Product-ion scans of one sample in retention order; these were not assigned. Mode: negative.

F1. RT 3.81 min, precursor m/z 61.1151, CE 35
60.992 ... 100

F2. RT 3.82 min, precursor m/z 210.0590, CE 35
210.059 ... 100 / 141.001 ... 74 / 156.012 ... 64
64.969 ... 17 / 63.961 ... 14 / 92.049 ... 10
91.042 ... 2 / 146.096 ... 2 / 183.067 ... 2

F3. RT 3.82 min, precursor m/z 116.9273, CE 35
116.927 ... 100 / 99.925 ... 20 / 90.009 ... 3
73.028 ... 3 / 50.040 ... 1 / 75.928 ... 1
75.930 ... 1 / 112.893 ... 1 / 106.887 ... 1

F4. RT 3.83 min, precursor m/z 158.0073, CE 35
158.007 ... 100 / 92.049 ... 56 / 135.968 ... 6
78.918 ... 6 / 80.968 ... 5 / 81.976 ... 5
134.972 ... 3 / 131.035 ... 3 / 94.056 ... 2
93.053 ... 2

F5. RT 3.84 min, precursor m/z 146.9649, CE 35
61.987 ... 100 / 119.024 ... 2

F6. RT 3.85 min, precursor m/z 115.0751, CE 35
115.075 ... 100 / 71.013 ... 17 / 73.040 ... 11
97.930 ... 9

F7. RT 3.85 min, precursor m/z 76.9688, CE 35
76.969 ... 100 / 59.966 ... 3 / 59.984 ... 1

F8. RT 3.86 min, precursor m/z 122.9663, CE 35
56.995 ... 100 / 81.045 ... 80 / 79.956 ... 49
82.029 ... 31 / 59.984 ... 25 / 74.109 ... 18

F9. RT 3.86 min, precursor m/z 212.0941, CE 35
64.969 ... 100 / 148.112 ... 61 / 63.961 ... 46
141.001 ... 40 / 146.097 ... 37 / 92.049 ... 27
136.043 ... 24 / 156.012 ... 19 / 93.033 ... 4
134.027 ... 4

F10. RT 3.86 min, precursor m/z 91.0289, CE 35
91.029 ... 100 / 74.990 ... 72 / 50.002 ... 29
59.966 ... 11 / 75.961 ... 8 / 64.018 ... 6
65.013 ... 5

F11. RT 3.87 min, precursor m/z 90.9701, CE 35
74.990 ... 100 / 90.970 ... 93 / 50.002 ... 48
75.961 ... 24 / 59.966 ... 16 / 64.018 ... 11
63.946 ... 5 / 65.013 ... 5

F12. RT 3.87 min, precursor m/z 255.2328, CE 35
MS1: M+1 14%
255.233 ... 100

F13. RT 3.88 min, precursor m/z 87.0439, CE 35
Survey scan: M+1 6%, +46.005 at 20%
87.044 ... 100 / 64.086 ... 1 / 72.992 ... 1
63.890 ... 1

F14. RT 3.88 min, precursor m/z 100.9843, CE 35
56.995 ... 100 / 60.992 ... 51 / 58.029 ... 49
84.950 ... 26 / 93.944 ... 19

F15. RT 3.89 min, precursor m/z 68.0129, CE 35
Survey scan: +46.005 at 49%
68.013 ... 100 / 50.002 ... 37 / 65.997 ... 4
66.100 ... 2 / 52.943 ... 2 / 51.332 ... 2
61.594 ... 2 / 59.966 ... 2

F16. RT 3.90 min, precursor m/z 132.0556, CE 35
91.029 ... 100 / 132.056 ... 86 / 67.029 ... 70
105.045 ... 26 / 93.000 ... 19 / 77.013 ... 19
65.013 ... 18 / 81.045 ... 17 / 94.979 ... 12
104.849 ... 9

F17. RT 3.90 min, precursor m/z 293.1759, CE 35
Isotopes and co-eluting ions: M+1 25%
221.154 ... 100 / 236.105 ... 80 / 220.146 ... 40
293.178 ... 30 / 61.987 ... 8 / 71.013 ... 7
146.965 ... 6 / 96.959 ... 4 / 192.114 ... 3
207.139 ... 2

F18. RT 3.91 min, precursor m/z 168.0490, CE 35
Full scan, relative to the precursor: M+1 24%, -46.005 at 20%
168.050 ... 100 / 82.953 ... 63 / 61.987 ... 51
81.952 ... 49 / 81.960 ... 7 / 153.036 ... 7
153.006 ... 4 / 150.988 ... 4 / 78.918 ... 3
81.033 ... 2

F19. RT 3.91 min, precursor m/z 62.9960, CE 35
62.996 ... 100

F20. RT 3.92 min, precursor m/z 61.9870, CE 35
61.987 ... 100 / 61.995 ... 36 / 60.992 ... 1

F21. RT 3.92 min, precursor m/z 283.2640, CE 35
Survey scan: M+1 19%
283.264 ... 100 / 214.412 ... 2

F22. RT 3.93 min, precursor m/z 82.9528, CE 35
82.953 ... 100 / 66.958 ... 5

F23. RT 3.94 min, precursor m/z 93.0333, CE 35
93.033 ... 100 / 73.010 ... 3 / 65.038 ... 1
65.997 ... 1 / 65.013 ... 1 / 74.989 ... 1

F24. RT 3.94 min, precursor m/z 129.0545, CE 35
59.013 ... 100 / 76.069 ... 88 / 85.028 ... 87
68.056 ... 79 / 64.077 ... 76

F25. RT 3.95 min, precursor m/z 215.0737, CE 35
215.074 ... 100 / 66.965 ... 21 / 149.116 ... 12
65.957 ... 10 / 147.100 ... 9 / 144.000 ... 5
85.028 ... 5 / 144.008 ... 4 / 93.053 ... 3
142.997 ... 3

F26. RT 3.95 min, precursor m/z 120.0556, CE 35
120.056 ... 100 / 61.987 ... 7 / 51.035 ... 4
57.984 ... 4

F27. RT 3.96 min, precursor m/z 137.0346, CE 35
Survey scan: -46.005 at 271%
93.045 ... 100 / 79.956 ... 78 / 137.035 ... 22
65.997 ... 12 / 64.969 ... 11 / 73.028 ... 9
107.993 ... 4 / 96.090 ... 4 / 130.936 ... 4
72.888 ... 4

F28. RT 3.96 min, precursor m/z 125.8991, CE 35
125.899 ... 100 / 100.671 ... 2 / 59.263 ... 2
54.544 ... 2 / 64.676 ... 2 / 56.204 ... 2
53.366 ... 2 / 56.893 ... 2 / 71.057 ... 2
89.731 ... 2

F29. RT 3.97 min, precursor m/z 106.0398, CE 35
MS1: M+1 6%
106.040 ... 100 / 65.013 ... 14 / 64.018 ... 11
59.995 ... 3 / 79.029 ... 1 / 60.014 ... 1
103.919 ... 1 / 79.918 ... 1 / 102.046 ... 1

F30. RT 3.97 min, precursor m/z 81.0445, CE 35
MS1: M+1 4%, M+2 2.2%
81.045 ... 100 / 65.013 ... 19 / 64.018 ... 5

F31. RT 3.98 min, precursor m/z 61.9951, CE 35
61.987 ... 100 / 61.995 ... 35 / 60.992 ... 1

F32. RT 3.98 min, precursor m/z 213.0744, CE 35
213.078 ... 100 / 64.969 ... 19 / 149.116 ... 11
63.961 ... 9 / 147.100 ... 7 / 142.004 ... 4
141.001 ... 3 / 93.053 ... 3 / 136.043 ... 3
92.049 ... 2

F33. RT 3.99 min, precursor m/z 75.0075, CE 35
75.008 ... 100 / 59.966 ... 29 / 53.232 ... 4
72.659 ... 4 / 69.736 ... 4 / 55.857 ... 3

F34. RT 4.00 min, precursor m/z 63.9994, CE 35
63.991 ... 100 / 63.999 ... 38 / 63.961 ... 5

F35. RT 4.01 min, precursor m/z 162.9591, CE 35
56.995 ... 100 / 122.967 ... 42 / 140.977 ... 29
121.051 ... 12 / 162.959 ... 8 / 61.987 ... 6
135.044 ... 3 / 118.991 ... 2 / 82.040 ... 2
100.984 ... 2

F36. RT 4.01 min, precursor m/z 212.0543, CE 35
64.969 ... 100 / 148.112 ... 69 / 63.961 ... 49
141.001 ... 40 / 146.097 ... 37 / 92.049 ... 30
136.043 ... 22 / 156.012 ... 22 / 93.033 ... 4
134.027 ... 3

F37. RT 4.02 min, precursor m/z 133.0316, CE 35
93.000 ... 100 / 133.032 ... 63 / 80.964 ... 18
106.040 ... 16 / 65.013 ... 15 / 74.990 ... 15
91.029 ... 10 / 54.967 ... 10 / 64.018 ... 8
63.948 ... 8

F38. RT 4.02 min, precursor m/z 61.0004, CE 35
60.992 ... 100

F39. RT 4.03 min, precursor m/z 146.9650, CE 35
61.987 ... 100 / 119.024 ... 3

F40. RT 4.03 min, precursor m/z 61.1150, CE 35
60.992 ... 100

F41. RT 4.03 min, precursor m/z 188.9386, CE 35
188.939 ... 100 / 56.995 ... 92 / 59.984 ... 18
106.040 ... 4 / 82.953 ... 4 / 83.049 ... 4
162.959 ... 3 / 147.067 ... 3 / 102.055 ... 2
61.987 ... 2

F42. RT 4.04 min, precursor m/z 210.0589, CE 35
210.059 ... 100 / 141.001 ... 66 / 156.012 ... 61
64.969 ... 16 / 63.961 ... 13 / 92.049 ... 8
146.096 ... 2 / 183.067 ... 2 / 156.056 ... 2
144.081 ... 1

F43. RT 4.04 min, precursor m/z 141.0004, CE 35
63.961 ... 100 / 141.001 ... 79 / 74.993 ... 21
93.033 ... 19 / 64.031 ... 16 / 64.062 ... 14

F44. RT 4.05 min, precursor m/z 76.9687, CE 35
76.969 ... 100 / 59.966 ... 3 / 59.984 ... 1

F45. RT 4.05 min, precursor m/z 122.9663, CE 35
81.045 ... 100 / 56.995 ... 51 / 59.984 ... 28
60.992 ... 21 / 82.029 ... 21 / 79.956 ... 17
65.013 ... 16 / 76.103 ... 16 / 75.099 ... 15
53.979 ... 12

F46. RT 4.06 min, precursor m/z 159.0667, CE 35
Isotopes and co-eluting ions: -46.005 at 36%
78.918 ... 100 / 61.987 ... 23 / 118.941 ... 20
97.028 ... 18 / 159.066 ... 18 / 115.075 ... 17
93.053 ... 16 / 65.013 ... 12 / 132.056 ... 11
59.013 ... 9

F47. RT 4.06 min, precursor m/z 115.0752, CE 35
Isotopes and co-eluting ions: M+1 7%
115.075 ... 100 / 71.049 ... 24 / 73.040 ... 11
71.013 ... 7 / 97.930 ... 6 / 97.028 ... 4
108.098 ... 4 / 75.882 ... 4 / 98.962 ... 4

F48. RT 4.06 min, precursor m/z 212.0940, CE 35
64.969 ... 100 / 148.112 ... 62 / 63.961 ... 48
141.001 ... 42 / 146.097 ... 36 / 92.049 ... 28
136.043 ... 23 / 156.012 ... 19 / 93.033 ... 4
134.027 ... 3

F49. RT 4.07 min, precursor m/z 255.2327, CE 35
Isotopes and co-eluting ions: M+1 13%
255.233 ... 100

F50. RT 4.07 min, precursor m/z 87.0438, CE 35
87.044 ... 100 / 56.889 ... 1 / 63.038 ... 1
61.969 ... 1

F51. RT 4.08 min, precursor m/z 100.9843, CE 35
56.995 ... 100 / 60.992 ... 40 / 58.029 ... 35
75.975 ... 24 / 63.994 ... 17

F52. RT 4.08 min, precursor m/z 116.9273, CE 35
116.927 ... 100 / 99.925 ... 19 / 73.028 ... 3
90.009 ... 1 / 73.921 ... 1

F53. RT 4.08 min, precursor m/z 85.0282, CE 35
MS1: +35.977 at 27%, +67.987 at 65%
85.028 ... 100 / 68.955 ... 72

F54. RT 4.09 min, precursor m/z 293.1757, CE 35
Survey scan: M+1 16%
221.154 ... 100 / 236.105 ... 83 / 220.147 ... 42
293.178 ... 27 / 61.987 ... 9 / 71.013 ... 8
192.115 ... 5 / 146.965 ... 4 / 79.956 ... 3
218.094 ... 3

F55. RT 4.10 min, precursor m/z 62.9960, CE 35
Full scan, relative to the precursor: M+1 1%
62.996 ... 100 / 60.992 ... 1

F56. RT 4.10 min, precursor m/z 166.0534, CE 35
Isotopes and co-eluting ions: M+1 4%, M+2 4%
166.054 ... 100 / 79.956 ... 49 / 80.964 ... 4

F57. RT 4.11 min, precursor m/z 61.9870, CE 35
61.987 ... 100 / 61.995 ... 36 / 60.992 ... 1

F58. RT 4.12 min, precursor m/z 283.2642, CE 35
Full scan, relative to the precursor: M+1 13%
283.264 ... 100 / 214.413 ... 2

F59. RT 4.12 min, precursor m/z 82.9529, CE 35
82.953 ... 100 / 66.958 ... 5

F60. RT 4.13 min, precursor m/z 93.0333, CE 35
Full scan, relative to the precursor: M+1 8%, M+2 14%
93.033 ... 100 / 73.010 ... 3 / 65.013 ... 2
65.038 ... 2 / 65.997 ... 2 / 74.990 ... 1
58.018 ... 1

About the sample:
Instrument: Q Exactive
Preparation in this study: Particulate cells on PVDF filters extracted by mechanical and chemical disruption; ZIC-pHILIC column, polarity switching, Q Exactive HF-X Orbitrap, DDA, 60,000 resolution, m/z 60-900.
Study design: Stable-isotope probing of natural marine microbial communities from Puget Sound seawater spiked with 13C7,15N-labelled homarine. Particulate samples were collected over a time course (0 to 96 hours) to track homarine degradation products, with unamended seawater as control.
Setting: Puget Sound seawater, 8 m depth, summer
Material: marine particulate matter on filter
Dose: 90 nM
Method: HILIC negative mode DDA
Latitude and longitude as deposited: 48.15 N, 123.01 W
Time: 24 hours
Treatment: 13C7,15N-labelled homarine
Project: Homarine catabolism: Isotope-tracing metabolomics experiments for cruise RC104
